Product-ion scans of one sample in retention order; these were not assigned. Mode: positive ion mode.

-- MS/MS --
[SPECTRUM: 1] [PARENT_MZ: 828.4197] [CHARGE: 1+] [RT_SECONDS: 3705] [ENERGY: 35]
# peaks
813.148|27 811.523|31 810.527|26 797.506|41 794.191|36
755.337|26 695.206|31 616.424|27 301.124|100 262.763|27

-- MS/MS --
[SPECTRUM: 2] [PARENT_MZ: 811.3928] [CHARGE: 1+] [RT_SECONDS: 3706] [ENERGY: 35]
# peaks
793.096|100 791.587|44 649.416|48 613.440|62 588.889|44
549.498|45 517.324|34 491.119|34 431.329|36 301.168|77

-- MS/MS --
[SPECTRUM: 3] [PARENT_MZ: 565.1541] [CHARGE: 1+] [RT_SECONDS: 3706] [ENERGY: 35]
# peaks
547.208|3 546.488|3 529.255|1 483.460|2 433.108|39
403.163|3 402.453|2 309.350|2 271.054|100

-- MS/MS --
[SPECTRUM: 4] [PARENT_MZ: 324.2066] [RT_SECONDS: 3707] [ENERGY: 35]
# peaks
268.171|100 212.056|2

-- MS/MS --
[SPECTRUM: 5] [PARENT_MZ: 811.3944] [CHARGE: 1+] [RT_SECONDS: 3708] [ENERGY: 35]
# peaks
793.506|37 792.740|47 779.202|43 767.632|23 696.515|68
679.395|100 600.816|33 599.352|54 580.135|25 450.241|23

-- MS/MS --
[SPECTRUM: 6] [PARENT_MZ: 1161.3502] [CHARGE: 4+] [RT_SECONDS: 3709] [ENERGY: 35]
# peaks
1435.258|66 1385.655|47 1384.717|21 1349.773|70 1348.906|100
973.536|32 972.768|56 936.996|28 886.589|30 836.563|27

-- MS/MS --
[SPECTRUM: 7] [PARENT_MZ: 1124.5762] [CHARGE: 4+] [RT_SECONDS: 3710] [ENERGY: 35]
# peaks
1536.611|25 1535.811|98 1535.012|100 1427.669|14 1379.145|14
1024.084|38 1023.437|13 714.599|22 713.802|47 648.082|16

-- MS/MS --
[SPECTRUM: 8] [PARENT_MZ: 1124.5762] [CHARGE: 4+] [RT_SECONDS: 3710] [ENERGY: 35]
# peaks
1536.490|38 1535.789|100 1535.101|57 1379.787|11 1024.905|9
1023.976|25 870.178|10 714.980|12 714.064|47 657.465|17

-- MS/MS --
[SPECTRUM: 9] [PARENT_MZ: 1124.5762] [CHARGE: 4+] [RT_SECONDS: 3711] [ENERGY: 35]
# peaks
1536.834|10 1535.760|71 1534.903|100 1379.118|30 1061.661|11
1024.479|11 1023.828|33 714.424|35 713.515|13 656.739|23

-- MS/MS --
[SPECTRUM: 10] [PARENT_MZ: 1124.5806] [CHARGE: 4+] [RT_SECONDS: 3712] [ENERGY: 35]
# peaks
1535.470|80 1534.501|100 1426.762|11 1378.718|15 1024.320|16
1023.533|21 714.620|17 713.892|16 713.140|24 656.438|17

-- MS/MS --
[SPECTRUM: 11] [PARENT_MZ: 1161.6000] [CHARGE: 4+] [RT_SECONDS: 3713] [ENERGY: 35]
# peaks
1484.695|14 1435.285|29 1385.665|15 1384.986|20 1349.260|100
1348.332|37 973.564|39 972.527|46 936.540|15 780.024|16

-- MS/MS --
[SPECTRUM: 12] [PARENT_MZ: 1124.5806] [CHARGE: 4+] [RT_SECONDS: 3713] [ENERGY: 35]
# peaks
1536.400|22 1535.443|100 1534.533|24 1379.014|6 1024.181|16
714.281|24 713.565|19 657.594|12 656.589|11 599.943|11

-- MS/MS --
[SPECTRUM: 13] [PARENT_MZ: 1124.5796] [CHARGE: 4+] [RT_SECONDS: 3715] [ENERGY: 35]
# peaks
1535.456|100 1534.837|49 1534.219|30 1426.739|8 1378.872|12
1023.915|17 714.501|10 713.703|24 656.759|21 599.790|13

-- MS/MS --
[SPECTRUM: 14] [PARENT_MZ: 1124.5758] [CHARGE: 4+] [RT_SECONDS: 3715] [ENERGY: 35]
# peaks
1592.774|7 1536.339|24 1535.437|100 1534.502|17 1379.552|10
1024.419|11 1023.681|7 714.857|6 713.907|24 656.991|10

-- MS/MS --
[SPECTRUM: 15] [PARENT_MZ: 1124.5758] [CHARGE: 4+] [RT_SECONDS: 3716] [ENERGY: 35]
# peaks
1592.415|8 1535.998|100 1535.078|38 1427.706|6 1379.716|15
1378.936|5 1024.086|15 714.894|6 714.129|25 657.109|17

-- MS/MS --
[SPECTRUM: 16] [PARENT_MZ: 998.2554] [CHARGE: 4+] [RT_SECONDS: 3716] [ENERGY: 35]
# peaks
1372.226|39 1215.704|99 1186.411|39 1130.048|42 1129.183|46
1080.008|100 1079.325|61 917.344|76 915.421|53 914.675|84

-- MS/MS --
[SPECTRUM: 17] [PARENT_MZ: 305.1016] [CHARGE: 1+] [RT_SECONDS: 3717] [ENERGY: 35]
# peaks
287.253|1 202.979|100

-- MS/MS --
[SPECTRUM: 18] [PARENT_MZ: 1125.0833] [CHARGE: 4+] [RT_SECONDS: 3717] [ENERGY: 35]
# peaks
1592.444|12 1536.010|48 1535.116|100 1534.236|16 1379.467|9
1061.917|8 1023.715|11 714.184|32 712.936|14 656.643|8

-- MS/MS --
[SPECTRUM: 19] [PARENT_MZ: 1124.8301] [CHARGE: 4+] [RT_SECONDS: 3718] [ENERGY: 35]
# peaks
1535.477|49 1534.664|100 1426.653|7 1378.397|10 1061.739|10
1023.845|29 869.953|11 713.808|55 656.747|14 648.000|8

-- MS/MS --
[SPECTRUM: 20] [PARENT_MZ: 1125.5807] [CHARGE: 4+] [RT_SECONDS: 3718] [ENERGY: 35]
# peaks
1537.051|6 1535.841|100 1534.809|14 1379.950|9 1024.597|7
1023.948|12 714.993|6 714.351|13 713.627|12 657.040|12

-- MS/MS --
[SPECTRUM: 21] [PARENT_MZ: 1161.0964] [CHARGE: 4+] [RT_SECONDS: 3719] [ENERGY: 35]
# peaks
1436.443|19 1435.596|20 1385.947|35 1349.928|100 1349.051|30
973.629|33 972.821|25 937.962|15 937.137|38 887.714|29

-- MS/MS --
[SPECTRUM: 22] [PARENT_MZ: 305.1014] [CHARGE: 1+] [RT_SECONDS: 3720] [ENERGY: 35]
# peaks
287.254|1 202.975|100

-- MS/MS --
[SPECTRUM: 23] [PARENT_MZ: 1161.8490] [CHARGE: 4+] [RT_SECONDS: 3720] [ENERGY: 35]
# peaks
1542.460|34 1485.474|89 1435.389|48 1385.887|71 1349.873|100
1349.001|96 973.256|86 937.310|58 887.503|51 886.744|28

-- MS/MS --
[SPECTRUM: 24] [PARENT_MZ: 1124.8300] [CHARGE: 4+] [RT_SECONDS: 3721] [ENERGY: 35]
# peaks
1536.280|23 1535.301|94 1534.564|100 1378.870|20 1024.042|20
1023.429|19 869.434|19 714.478|25 713.523|32 657.249|17

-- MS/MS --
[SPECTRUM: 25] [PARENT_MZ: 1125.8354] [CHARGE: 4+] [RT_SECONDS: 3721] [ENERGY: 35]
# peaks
1593.065|9 1536.367|100 1535.497|62 1379.885|15 1024.191|21
870.143|8 715.003|23 714.047|30 705.385|13 657.108|20

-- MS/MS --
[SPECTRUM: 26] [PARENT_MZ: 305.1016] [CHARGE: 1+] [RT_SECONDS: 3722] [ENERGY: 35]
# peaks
287.161|2 202.923|100

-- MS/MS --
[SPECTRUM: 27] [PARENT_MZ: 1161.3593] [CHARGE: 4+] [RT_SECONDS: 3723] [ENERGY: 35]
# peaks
1485.568|31 1435.881|33 1435.001|36 1385.003|44 1349.785|100
1348.951|41 973.619|35 972.779|31 887.208|36 837.135|30

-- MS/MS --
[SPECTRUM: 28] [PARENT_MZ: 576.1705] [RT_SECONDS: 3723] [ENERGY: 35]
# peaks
559.134|31 558.199|32 557.378|24 541.192|14 540.085|13
423.217|11 394.951|100 385.175|18 320.775|33 203.165|49

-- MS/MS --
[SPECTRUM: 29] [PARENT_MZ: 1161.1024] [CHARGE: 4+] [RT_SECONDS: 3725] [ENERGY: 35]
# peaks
1485.996|32 1435.661|54 1385.842|26 1385.023|22 1349.807|100
1348.867|26 974.047|20 973.171|60 937.234|28 887.408|38

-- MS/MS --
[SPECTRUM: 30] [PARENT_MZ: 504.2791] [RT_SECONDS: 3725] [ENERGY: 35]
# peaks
489.257|21 487.267|35 486.303|100 485.381|36 469.108|38
463.184|23 459.251|22 343.275|23 310.272|47 309.303|95

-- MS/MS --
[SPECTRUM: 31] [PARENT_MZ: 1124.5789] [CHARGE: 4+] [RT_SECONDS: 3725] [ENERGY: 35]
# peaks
1592.852|12 1536.955|34 1536.333|78 1535.602|100 1024.332|28
715.006|13 714.280|36 713.582|12 705.149|13 657.092|22

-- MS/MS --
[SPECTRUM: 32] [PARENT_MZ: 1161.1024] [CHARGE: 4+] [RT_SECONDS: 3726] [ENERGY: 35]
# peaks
1435.654|18 1434.835|19 1385.063|28 1349.682|100 1348.786|48
974.034|22 973.123|59 937.020|36 836.874|17 771.358|16

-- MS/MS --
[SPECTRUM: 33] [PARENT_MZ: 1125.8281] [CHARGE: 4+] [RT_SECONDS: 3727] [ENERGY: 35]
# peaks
1537.441|12 1536.455|100 1535.547|90 1380.380|11 1379.468|14
1024.452|33 870.317|10 714.490|32 657.915|11 657.068|17

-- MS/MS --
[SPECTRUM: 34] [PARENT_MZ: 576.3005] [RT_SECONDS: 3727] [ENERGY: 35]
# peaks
559.054|7 558.245|18 537.162|10 394.903|100 339.007|11
329.204|8 320.777|28 221.200|8 205.152|9 203.176|81

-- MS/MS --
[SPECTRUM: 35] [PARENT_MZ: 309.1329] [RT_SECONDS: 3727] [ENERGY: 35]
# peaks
291.187|15 273.075|5 263.043|8 245.197|8 228.979|6
227.037|5 217.123|8 213.080|100 203.127|35 198.970|8

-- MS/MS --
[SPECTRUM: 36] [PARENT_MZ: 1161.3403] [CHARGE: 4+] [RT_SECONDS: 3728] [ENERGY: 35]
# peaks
1485.651|17 1435.738|32 1386.033|29 1350.412|25 1349.437|100
974.012|20 973.197|62 937.321|14 887.188|31 837.003|13

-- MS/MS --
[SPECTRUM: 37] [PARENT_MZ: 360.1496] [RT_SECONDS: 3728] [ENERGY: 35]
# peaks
343.316|3 342.386|26 341.407|100 334.998|3 332.184|5
329.314|2 324.806|9 315.672|3 315.010|6 298.213|2

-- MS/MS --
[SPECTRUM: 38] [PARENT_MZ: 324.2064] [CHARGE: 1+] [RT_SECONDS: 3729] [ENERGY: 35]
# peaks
268.129|100 212.061|4

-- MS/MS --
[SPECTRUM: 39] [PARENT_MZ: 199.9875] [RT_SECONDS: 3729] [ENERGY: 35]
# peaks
183.095|2 182.175|5 181.194|3 158.921|100 157.045|2
122.083|3 108.120|2 98.103|3 82.063|3 68.892|2

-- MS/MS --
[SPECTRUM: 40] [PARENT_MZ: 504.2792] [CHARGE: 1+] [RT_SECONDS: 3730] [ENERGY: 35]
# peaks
494.998|38 487.224|89 486.212|100 468.940|71 460.340|61
459.343|76 458.003|47 454.407|58 371.296|41 363.276|34

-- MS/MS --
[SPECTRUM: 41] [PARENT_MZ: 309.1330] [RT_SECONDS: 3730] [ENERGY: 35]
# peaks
290.997|16 273.141|5 263.112|8 255.045|5 245.019|9
229.047|5 227.148|5 217.075|5 213.054|100 203.087|33

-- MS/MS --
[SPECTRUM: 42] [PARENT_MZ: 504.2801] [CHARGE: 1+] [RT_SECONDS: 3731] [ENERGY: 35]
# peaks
487.135|59 486.241|100 469.044|83 458.707|38 455.194|22
445.187|23 428.122|26 342.945|27 310.381|23 309.300|26

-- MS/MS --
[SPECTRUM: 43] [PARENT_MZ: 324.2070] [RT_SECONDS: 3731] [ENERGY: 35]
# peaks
268.142|100 212.194|2

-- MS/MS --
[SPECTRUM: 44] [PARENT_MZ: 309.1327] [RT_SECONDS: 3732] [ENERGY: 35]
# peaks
291.207|9 273.192|6 263.065|11 251.156|3 245.084|6
216.918|4 213.061|100 203.076|31 199.141|8 118.945|7

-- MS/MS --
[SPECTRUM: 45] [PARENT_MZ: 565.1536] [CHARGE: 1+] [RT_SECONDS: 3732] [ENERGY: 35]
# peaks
547.402|3 546.607|3 528.760|2 505.455|1 483.294|1
433.054|44 403.106|2 271.090|100

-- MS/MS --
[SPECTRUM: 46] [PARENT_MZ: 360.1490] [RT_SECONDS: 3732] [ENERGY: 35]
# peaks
342.920|4 342.286|26 341.388|100 315.243|6 311.184|5
299.368|4 297.127|5 272.186|3 257.178|2 126.851|2

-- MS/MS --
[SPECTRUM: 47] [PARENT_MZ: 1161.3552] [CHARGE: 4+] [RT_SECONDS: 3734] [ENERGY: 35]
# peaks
1485.002|34 1435.759|40 1434.988|59 1385.709|46 1384.511|29
1349.614|98 1348.860|100 972.575|57 923.245|26 836.798|26

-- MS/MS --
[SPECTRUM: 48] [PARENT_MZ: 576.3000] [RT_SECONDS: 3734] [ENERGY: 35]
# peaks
558.388|44 557.682|28 532.403|15 495.251|11 395.088|100
391.144|12 356.244|14 320.894|51 311.032|12 203.110|93

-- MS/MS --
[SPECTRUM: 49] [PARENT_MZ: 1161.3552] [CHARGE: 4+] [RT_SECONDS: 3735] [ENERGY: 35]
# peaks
1484.942|32 1435.458|78 1385.179|34 1348.956|100 1348.099|60
973.481|37 972.653|53 937.220|31 936.169|30 886.661|66

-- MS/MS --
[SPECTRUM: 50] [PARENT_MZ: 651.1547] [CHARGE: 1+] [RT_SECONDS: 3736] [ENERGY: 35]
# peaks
634.472|3 566.107|7 520.226|91 519.282|30 476.178|6
434.134|6 433.148|3 403.803|3 272.141|93 271.069|100

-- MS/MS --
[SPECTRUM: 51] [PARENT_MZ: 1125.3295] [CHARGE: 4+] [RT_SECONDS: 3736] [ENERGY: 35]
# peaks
1535.548|100 1534.638|27 1062.051|6 1023.983|25 869.844|8
714.363|14 713.633|11 657.002|13 647.965|6 600.445|6

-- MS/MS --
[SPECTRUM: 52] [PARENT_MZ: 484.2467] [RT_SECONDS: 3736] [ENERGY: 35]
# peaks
475.178|8 466.333|7 456.532|3 405.051|6 403.288|100
393.977|5 336.253|8 335.102|6 264.063|10 261.218|4

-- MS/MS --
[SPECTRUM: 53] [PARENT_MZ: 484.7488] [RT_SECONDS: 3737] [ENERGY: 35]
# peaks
475.254|2 471.149|2 467.295|2 466.398|6 439.243|1
403.241|100 394.452|3 336.209|2 335.322|3 264.189|4

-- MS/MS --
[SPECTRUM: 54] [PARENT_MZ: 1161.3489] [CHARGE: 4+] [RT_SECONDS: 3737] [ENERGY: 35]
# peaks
1542.309|17 1435.060|42 1385.623|21 1384.434|17 1349.548|46
1348.864|100 973.194|48 972.282|28 887.404|22 779.722|16

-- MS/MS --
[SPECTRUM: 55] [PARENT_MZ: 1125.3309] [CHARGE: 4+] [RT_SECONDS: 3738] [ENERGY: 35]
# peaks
1535.972|87 1535.288|100 1534.681|51 1427.629|11 1379.449|15
1023.964|54 715.189|10 714.288|27 713.560|35 657.085|31

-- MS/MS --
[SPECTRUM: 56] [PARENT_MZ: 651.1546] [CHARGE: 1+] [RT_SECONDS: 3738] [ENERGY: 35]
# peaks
566.132|9 565.177|3 520.193|82 519.142|32 502.196|2
476.229|7 434.092|5 404.221|5 272.137|78 271.051|100

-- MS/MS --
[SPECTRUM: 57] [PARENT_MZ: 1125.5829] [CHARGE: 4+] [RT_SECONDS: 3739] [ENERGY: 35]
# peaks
1536.909|5 1535.909|100 1535.119|42 1380.126|9 1024.149|20
714.248|33 705.105|7 657.393|8 656.503|6 648.404|5

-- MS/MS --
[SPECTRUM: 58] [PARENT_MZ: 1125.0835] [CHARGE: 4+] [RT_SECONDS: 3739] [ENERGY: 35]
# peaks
1535.822|37 1535.007|100 1534.075|10 1378.922|13 1023.887|20
714.398|14 713.756|9 656.948|12 656.133|6 599.670|8

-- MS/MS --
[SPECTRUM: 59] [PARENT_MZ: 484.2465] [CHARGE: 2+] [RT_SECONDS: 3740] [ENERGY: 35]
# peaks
805.336|39 804.231|14 545.145|11 543.944|16 466.379|18
403.392|100 402.731|60 394.096|15 336.189|20 264.097|14

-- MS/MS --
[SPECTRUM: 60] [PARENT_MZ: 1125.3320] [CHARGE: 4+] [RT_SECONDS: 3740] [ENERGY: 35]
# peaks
1536.008|80 1535.305|100 1534.625|47 1379.055|22 1024.373|14
1023.692|21 714.663|13 713.883|40 657.229|13 656.572|14

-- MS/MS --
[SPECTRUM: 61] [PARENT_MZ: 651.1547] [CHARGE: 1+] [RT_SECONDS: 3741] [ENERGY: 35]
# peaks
566.151|10 520.120|91 519.230|35 502.144|3 476.213|3
434.198|4 433.437|5 404.116|4 272.098|88 271.048|100

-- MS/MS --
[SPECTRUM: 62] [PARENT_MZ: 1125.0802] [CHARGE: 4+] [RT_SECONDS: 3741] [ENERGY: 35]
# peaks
1535.829|35 1534.932|100 1379.203|11 1061.863|8 1023.656|17
714.484|9 713.866|17 713.142|13 657.048|8 656.113|9

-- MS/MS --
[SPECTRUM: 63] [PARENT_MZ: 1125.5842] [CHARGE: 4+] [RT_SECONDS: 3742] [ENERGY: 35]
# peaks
1592.720|6 1536.034|100 1535.097|42 1426.978|7 1379.872|12
1024.182|22 714.221|34 657.628|9 656.752|11 600.306|8

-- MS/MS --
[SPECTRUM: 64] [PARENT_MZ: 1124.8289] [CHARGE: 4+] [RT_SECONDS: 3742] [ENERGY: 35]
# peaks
1536.425|14 1535.345|100 1534.396|83 1061.622|10 1024.052|14
1023.301|18 714.434|14 713.808|19 713.024|27 656.618|12

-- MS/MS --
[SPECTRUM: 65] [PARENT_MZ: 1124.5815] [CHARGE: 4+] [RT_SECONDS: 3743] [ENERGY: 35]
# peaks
1535.837|21 1535.050|100 1534.085|16 1379.677|9 1378.852|13
1023.828|27 714.422|10 713.555|22 704.607|8 656.692|20

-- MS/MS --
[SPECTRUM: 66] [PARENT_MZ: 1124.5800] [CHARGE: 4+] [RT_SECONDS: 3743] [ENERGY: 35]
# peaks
1536.352|55 1535.578|100 1534.772|15 1427.566|8 1379.990|16
1024.109|21 870.726|5 869.959|8 714.036|44 657.095|16

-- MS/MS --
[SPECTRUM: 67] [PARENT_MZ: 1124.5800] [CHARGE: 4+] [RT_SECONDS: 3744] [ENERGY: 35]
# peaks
1535.525|100 1534.727|65 1534.082|51 1378.456|17 1023.677|46
713.618|27 704.480|13 656.695|21 600.305|13 599.703|12

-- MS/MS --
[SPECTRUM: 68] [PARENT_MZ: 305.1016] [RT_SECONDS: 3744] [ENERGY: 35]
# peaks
287.231|2 202.971|100

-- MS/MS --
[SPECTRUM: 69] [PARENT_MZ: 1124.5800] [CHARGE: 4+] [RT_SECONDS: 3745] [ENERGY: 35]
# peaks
1535.397|83 1534.585|100 1533.792|59 1378.930|21 1024.010|9
1023.244|20 714.716|18 713.358|62 656.828|11 655.931|9

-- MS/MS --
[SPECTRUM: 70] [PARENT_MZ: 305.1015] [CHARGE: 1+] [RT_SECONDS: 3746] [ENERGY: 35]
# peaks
287.156|1 203.010|100

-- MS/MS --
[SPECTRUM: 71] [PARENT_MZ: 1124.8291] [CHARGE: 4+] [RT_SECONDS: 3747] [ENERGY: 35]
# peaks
1591.706|11 1536.235|9 1535.389|100 1534.671|90 1534.008|27
1502.663|9 1023.921|25 714.615|11 713.690|59 656.879|30

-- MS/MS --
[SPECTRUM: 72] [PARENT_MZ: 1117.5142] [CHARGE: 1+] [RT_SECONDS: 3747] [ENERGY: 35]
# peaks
1041.538|5 987.360|52 955.457|100 954.851|19 937.484|10
879.471|10 825.289|97 703.430|4 677.342|13 645.238|3

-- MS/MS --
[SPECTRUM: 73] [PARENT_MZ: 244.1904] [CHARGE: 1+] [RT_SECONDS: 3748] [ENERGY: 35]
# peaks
226.157|100

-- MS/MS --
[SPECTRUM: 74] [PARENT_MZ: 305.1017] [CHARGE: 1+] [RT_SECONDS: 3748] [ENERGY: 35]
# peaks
287.186|1 202.994|100

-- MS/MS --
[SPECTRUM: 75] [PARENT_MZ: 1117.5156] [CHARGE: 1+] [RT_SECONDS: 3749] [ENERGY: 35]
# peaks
1041.283|5 987.278|43 955.426|100 954.566|6 937.509|6
879.397|5 825.299|85 807.360|3 703.484|4 677.378|8

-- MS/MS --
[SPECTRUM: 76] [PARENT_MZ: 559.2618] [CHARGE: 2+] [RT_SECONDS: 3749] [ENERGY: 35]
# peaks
549.840|34 541.472|64 540.857|41 532.325|22 483.203|20
477.974|100 469.160|36 385.325|13 377.258|14 352.790|24

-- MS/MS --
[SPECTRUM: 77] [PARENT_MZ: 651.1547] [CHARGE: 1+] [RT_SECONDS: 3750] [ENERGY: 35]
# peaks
633.139|2 565.055|5 519.156|59 501.191|1 475.167|3
433.057|5 403.208|2 271.058|100

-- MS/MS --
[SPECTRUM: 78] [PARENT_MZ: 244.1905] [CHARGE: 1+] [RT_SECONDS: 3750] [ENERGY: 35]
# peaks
226.114|100

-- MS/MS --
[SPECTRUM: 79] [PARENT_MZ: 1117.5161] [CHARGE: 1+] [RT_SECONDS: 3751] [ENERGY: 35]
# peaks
1041.432|4 987.308|41 955.318|100 937.519|9 936.894|3
879.401|6 826.303|2 825.290|87 703.473|3 677.428|12

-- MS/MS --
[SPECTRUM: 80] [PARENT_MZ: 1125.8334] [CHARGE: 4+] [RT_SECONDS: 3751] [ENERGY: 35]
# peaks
1536.978|21 1536.091|100 1535.241|33 1427.666|8 1380.190|11
1024.719|22 714.960|10 714.204|36 713.508|9 657.333|9

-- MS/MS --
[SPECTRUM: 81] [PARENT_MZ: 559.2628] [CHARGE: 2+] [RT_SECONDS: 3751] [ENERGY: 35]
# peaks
630.970|20 541.154|100 532.396|17 513.095|17 478.292|76
477.621|93 468.933|36 393.192|18 379.643|27 215.141|18

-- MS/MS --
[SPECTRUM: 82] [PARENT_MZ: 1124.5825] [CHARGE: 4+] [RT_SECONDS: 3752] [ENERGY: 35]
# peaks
1535.495|39 1534.644|100 1533.750|38 1378.162|8 1061.663|6
714.693|6 713.752|25 704.715|10 656.614|25 533.714|7

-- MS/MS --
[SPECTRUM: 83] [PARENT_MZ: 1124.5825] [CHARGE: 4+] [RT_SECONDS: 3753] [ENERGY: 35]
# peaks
1536.747|23 1535.882|100 1427.675|9 1379.828|7 1024.320|23
715.008|6 714.070|25 705.094|6 657.978|6 657.045|10

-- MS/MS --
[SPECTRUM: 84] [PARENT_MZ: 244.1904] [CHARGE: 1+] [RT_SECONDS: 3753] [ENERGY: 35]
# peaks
227.143|100 216.996|2 213.103|2 199.126|3

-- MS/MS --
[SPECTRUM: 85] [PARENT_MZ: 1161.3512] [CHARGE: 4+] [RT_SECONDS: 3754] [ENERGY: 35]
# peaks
1436.324|24 1435.417|52 1385.156|30 1350.419|36 1349.817|44
1349.172|85 1348.522|71 972.639|100 937.182|44 886.984|43

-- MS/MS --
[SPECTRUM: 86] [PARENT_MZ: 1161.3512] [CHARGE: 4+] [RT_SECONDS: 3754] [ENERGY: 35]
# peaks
1542.472|29 1435.292|35 1384.896|63 1349.278|82 1348.527|100
973.875|32 972.639|96 936.838|46 887.141|41 780.452|25

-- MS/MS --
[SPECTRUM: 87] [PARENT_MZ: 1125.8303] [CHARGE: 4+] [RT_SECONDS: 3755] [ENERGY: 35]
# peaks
1536.856|38 1536.209|62 1535.512|100 1379.553|17 1024.923|11
1024.129|31 870.272|12 714.532|33 713.852|12 657.037|19

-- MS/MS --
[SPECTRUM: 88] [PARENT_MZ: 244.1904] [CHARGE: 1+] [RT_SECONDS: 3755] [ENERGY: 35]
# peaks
227.130|100 216.984|2 213.144|3 199.177|3

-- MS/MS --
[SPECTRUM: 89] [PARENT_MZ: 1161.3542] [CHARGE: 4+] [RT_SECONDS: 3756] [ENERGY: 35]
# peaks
1542.401|28 1486.025|29 1485.276|32 1435.568|70 1385.880|30
1385.061|36 1349.705|100 1348.992|82 973.069|79 837.023|41

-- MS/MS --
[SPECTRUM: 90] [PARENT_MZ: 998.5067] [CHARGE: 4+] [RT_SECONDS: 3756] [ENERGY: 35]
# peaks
1371.557|20 1215.627|33 1214.902|36 1129.417|100 1079.797|35
1079.021|86 917.748|41 917.116|44 914.616|51 866.983|23

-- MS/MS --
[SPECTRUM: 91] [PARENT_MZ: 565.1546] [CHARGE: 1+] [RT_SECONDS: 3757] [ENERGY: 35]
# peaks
547.206|5 546.176|3 536.712|1 529.369|3 433.114|38
403.200|2 317.179|2 312.833|2 309.367|1 271.114|100

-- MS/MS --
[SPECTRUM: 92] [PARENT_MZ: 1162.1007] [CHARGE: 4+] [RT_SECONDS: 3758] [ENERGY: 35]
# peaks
1435.576|25 1385.798|33 1384.975|18 1350.012|100 1349.036|50
974.095|18 973.348|31 972.386|25 937.242|25 887.223|17

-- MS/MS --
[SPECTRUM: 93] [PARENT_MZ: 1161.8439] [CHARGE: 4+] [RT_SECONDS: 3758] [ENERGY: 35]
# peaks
1485.541|22 1436.274|21 1435.227|64 1385.424|58 1349.729|100
1348.962|73 973.510|57 972.485|40 937.042|43 887.138|44

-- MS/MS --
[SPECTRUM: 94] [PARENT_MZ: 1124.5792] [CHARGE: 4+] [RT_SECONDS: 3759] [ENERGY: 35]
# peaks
1591.726|13 1535.860|17 1535.132|35 1534.282|100 1533.477|22
1378.185|14 1023.675|22 714.323|24 713.561|14 657.095|15

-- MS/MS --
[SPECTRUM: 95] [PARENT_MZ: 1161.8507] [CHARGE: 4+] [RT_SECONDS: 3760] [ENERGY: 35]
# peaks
1435.939|54 1434.908|36 1385.672|42 1384.975|29 1350.312|45
1349.649|100 1348.920|78 973.210|68 936.842|35 887.502|43

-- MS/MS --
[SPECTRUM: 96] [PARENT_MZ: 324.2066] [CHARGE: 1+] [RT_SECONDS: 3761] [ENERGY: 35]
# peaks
306.246|1 268.127|100 212.090|3

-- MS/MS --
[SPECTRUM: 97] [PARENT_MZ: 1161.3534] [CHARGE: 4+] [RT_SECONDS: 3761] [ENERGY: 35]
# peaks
1435.643|20 1434.598|42 1385.148|63 1349.375|84 1348.507|100
973.499|25 972.538|55 936.946|31 886.671|24 836.761|23

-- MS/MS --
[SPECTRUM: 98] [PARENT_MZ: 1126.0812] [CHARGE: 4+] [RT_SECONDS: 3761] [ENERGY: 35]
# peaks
1593.545|13 1536.858|100 1536.158|98 1535.547|68 1380.190|20
1062.825|14 1024.201|19 715.024|29 714.140|46 657.156|18

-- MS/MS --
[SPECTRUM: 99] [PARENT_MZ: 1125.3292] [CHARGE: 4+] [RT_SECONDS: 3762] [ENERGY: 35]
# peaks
1536.494|14 1535.547|100 1534.736|39 1427.750|7 1379.791|8
1378.935|7 1023.927|22 714.267|19 713.641|17 657.031|16

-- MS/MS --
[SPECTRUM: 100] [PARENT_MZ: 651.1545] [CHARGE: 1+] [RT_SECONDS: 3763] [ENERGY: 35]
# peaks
633.681|4 566.155|9 565.021|3 520.154|97 519.254|43
476.146|5 434.183|6 404.239|4 271.999|93 271.075|100

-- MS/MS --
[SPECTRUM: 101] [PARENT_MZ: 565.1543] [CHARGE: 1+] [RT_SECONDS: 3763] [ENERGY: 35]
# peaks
547.273|5 546.363|1 532.889|1 529.143|2 433.020|38
403.122|4 314.358|1 309.258|2 271.061|100

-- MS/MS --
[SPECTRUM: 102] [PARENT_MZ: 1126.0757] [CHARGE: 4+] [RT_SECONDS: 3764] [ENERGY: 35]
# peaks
1592.747|7 1536.901|54 1536.019|100 1380.022|16 1024.984|15
1024.254|12 714.522|28 713.886|19 657.537|16 600.377|6

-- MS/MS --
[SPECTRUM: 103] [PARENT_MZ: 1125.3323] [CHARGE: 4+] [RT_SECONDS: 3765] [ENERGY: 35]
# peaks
1535.880|100 1535.099|79 1379.800|13 1378.795|15 1024.223|31
870.191|13 714.480|34 713.696|26 657.601|14 656.762|12

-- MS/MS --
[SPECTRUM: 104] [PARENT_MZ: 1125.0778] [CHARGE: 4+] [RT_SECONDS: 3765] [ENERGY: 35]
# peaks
1535.486|100 1534.698|23 1534.055|23 1379.424|13 1024.457|9
1023.575|14 869.867|8 714.419|19 713.520|24 656.565|10

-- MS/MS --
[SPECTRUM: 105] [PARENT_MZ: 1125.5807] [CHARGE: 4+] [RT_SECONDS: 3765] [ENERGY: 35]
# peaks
1592.514|9 1536.470|51 1535.693|100 1534.986|46 1379.360|15
1023.928|22 714.475|39 713.632|21 657.465|10 600.082|10

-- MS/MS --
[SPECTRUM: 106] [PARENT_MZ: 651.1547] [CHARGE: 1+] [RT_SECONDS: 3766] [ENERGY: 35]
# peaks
634.092|4 566.117|11 520.160|94 519.144|35 476.133|4
434.148|6 433.134|4 403.326|3 272.037|94 271.027|100

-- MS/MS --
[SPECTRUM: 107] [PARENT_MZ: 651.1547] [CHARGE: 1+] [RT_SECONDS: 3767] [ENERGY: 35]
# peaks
608.227|3 565.996|8 565.027|3 520.206|92 519.097|34
476.106|3 434.100|4 404.251|3 272.057|89 271.024|100

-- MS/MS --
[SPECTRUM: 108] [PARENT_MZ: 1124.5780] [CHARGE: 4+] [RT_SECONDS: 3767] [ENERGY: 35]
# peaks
1536.318|24 1535.461|100 1534.623|24 1427.651|7 1379.309|11
1024.004|25 870.004|9 714.516|16 713.663|30 657.145|13

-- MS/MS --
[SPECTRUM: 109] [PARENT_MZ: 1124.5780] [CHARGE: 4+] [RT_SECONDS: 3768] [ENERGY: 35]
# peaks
1536.403|17 1535.411|100 1534.739|35 1534.111|19 1024.405|9
1023.624|25 714.116|36 713.453|13 705.262|13 657.053|9

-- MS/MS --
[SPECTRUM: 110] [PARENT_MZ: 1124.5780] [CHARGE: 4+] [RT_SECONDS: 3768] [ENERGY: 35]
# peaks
1592.647|7 1536.522|38 1535.515|100 1534.709|11 1427.758|6
1379.563|10 1024.176|23 714.517|23 713.611|19 657.318|15

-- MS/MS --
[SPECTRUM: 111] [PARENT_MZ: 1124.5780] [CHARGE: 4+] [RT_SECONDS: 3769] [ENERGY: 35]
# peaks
1592.193|9 1535.824|31 1535.049|100 1534.328|54 1379.278|18
1061.819|9 1023.354|24 713.843|23 713.010|18 656.923|17

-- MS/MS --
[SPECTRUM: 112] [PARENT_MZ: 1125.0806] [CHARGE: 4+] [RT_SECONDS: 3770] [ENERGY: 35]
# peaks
1536.359|15 1535.420|100 1534.603|57 1426.536|14 1379.343|17
1024.022|33 1023.232|10 714.317|20 713.589|29 656.489|16

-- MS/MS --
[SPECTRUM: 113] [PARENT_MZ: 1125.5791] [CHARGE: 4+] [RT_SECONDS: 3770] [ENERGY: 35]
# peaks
1593.012|7 1535.969|100 1535.077|47 1379.994|12 1024.684|8
1024.077|11 715.127|6 714.209|30 657.203|12 599.954|5

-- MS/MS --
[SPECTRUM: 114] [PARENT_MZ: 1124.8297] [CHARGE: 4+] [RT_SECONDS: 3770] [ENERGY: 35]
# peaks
1535.512|65 1534.716|100 1533.875|16 1379.348|20 1023.981|14
1023.315|26 714.631|16 713.846|18 712.957|14 656.189|17

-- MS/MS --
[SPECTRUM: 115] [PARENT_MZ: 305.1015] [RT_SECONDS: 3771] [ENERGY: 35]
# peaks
287.127|1 203.031|100

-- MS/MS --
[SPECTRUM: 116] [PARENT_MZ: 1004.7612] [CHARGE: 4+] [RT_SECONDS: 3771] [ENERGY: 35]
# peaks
1218.698|34 1142.149|31 1091.562|24 1081.348|37 986.354|23
947.703|29 939.844|22 843.361|100 681.477|31 519.046|24

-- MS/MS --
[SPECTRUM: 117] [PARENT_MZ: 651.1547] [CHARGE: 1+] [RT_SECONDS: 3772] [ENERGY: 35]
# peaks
633.118|1 565.103|5 519.073|58 501.129|1 475.163|3
433.153|5 403.153|3 271.046|100

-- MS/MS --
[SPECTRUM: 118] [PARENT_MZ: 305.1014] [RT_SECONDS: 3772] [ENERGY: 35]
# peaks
287.195|1 203.028|100

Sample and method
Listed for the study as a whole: Petroselinum crispum, blank sample
Acquired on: LTQ-FT (Thermo Fisher Scientific)
Sample: treatment: greenhouse grown, 15N labeled; organism: Petroselinum crispum; cultivar: Paramount; tissue: shoot
Study: LC-MS analysis of parsley
Repository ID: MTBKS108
